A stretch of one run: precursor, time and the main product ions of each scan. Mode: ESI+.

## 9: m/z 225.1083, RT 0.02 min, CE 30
142.0350|1.00
119.0192|0.60
161.0659|0.42
160.0452|0.29
137.0296|0.23
179.0762|0.21
101.0090|0.14
124.0245|0.09
92.1049|0.05
165.0504|0.05
160.9872|0.05
101.9504|0.04
92.0995|0.03
184.0810|0.03
188.9075|0.03
83.0861|0.03
117.0738|0.03
81.1165|0.03

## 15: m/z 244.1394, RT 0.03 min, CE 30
161.0658|1.00
119.0191|0.81
179.0764|0.54
142.0349|0.53
137.0294|0.26
160.0457|0.21
101.0089|0.15
184.0825|0.09
179.9572|0.08
179.0396|0.08
92.1031|0.08
143.0557|0.07
124.0243|0.06
101.9502|0.05
179.9796|0.05
137.0387|0.05
137.0209|0.05
175.1006|0.04

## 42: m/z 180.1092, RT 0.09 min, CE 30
59.0613|1.00
92.1045|0.17
103.9876|0.12
128.9485|0.11

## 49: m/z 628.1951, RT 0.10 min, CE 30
355.0705|1.00
285.0085|0.79
257.2281|0.78
541.1050|0.69
225.0446|0.69
430.8039|0.69
614.3396|0.68
558.8724|0.65
262.8818|0.62
178.9059|0.62
387.0070|0.61
267.3359|0.58
68.0893|0.51

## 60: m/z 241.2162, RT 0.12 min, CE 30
98.9759|1.00
176.9828|0.59
116.9862|0.58
158.0126|0.34
158.9723|0.29
134.9967|0.25
140.0019|0.17
114.9833|0.12
177.0433|0.06
153.9667|0.05
176.0229|0.04
135.9566|0.04
241.2176|0.03
132.9923|0.02
175.9857|0.02
153.0068|0.02
199.9985|0.02

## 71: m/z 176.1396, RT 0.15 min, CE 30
116.9721|1.00
118.0866|0.77
131.9956|0.56
152.9693|0.41
98.9757|0.34
62.9333|0.22
111.8470|0.19
59.9476|0.18
76.0140|0.18

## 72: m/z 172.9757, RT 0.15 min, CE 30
135.9873|1.00
80.0029|0.76
59.0747|0.70

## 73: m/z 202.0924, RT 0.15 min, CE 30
119.0188|1.00
142.0344|0.76
119.9678|0.62
137.0292|0.56
178.9836|0.56
101.0095|0.46
68.9055|0.44

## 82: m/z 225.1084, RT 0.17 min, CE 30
142.0350|1.00
119.0192|0.70
161.0659|0.45
160.0454|0.30
137.0296|0.21
179.0765|0.20
101.0090|0.11
124.0245|0.07
184.0820|0.06
92.1027|0.05
101.9502|0.05
119.9610|0.03

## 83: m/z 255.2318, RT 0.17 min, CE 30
212.3219|1.00
251.0859|0.75
67.6581|0.72
64.5823|0.68
98.4838|0.65
86.6202|0.65

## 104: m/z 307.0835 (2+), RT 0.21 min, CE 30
84.0450|1.00
130.0499|0.80
231.0432|0.31
177.0327|0.26
76.0400|0.22
97.0290|0.21
179.0482|0.19
235.0208|0.19
355.0743|0.12
92.1008|0.12
131.0451|0.10
243.0434|0.10
257.0771|0.09
140.0165|0.08
199.0710|0.07
162.0217|0.06
209.0051|0.05
233.0595|0.04

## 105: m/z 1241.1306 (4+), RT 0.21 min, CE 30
3314.5564|1.00
393.0448|0.72
358.4944|0.65
393.3273|0.59

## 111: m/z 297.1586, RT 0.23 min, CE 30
59.0613|1.00
239.1059|0.32

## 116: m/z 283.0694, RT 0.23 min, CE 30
283.0694|1.00
152.9593|0.01
239.0437|0.01

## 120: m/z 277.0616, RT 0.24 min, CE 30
277.0617|1.00
112.8959|0.02

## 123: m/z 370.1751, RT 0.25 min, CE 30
132.0768|1.00
90.0555|0.08

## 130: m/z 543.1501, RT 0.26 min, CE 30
283.0696|1.00
96.9222|0.07
543.1536|0.05
112.8963|0.04
98.9193|0.04
299.0430|0.03
114.8933|0.02

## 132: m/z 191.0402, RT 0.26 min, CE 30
191.0402|1.00
173.0297|0.14
62.9825|0.03
114.8931|0.02
150.0141|0.01
149.0230|0.01
116.8911|0.01

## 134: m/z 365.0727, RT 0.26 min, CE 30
283.0696|1.00
203.0526|0.04

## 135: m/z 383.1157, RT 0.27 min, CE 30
203.0525|1.00
136.9402|0.87
301.0414|0.61
120.9663|0.17
207.0147|0.10
202.9693|0.09
218.8609|0.06
218.9436|0.06
284.0722|0.05
98.9195|0.05
236.8700|0.04
191.0397|0.04
202.8857|0.04
164.9302|0.03
361.8071|0.03
114.8932|0.03
220.8956|0.03
283.0674|0.02

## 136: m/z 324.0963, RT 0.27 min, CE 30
283.0696|1.00

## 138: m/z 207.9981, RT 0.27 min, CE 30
167.0310|1.00
165.9666|0.66
150.0138|0.61
134.0191|0.38
96.9221|0.30
149.9925|0.22
160.0649|0.19
73.9643|0.18

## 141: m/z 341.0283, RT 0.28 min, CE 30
283.0696|1.00

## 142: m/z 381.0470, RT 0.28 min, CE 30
299.0436|1.00
283.0700|0.04

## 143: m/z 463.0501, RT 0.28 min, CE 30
299.0437|1.00
283.0698|0.06
98.9194|0.02
135.0028|0.02

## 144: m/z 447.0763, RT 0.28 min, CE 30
283.0697|1.00
315.0175|0.03

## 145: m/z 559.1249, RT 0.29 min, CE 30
299.0437|1.00
112.8961|0.10
114.8932|0.08
283.0692|0.05
96.9222|0.03

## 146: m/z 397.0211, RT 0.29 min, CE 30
299.0437|1.00
315.0175|0.37
114.8931|0.03
112.8961|0.02

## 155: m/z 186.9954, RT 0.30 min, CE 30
104.9927|1.00

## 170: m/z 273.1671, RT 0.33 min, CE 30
273.1669|1.00
114.8934|0.07
191.0393|0.06
191.0768|0.03
116.8916|0.01
212.8528|0.01
98.9848|0.01
58.9270|0.01

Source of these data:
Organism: Homo sapiens
MS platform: Thermo Q Exactive Orbitrap
Sample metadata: extract: MeOH:MeCN:H2O (5:3:2); method: lipidomics, positive mode; material: cultured CD34+-derived reticulocytes
Project: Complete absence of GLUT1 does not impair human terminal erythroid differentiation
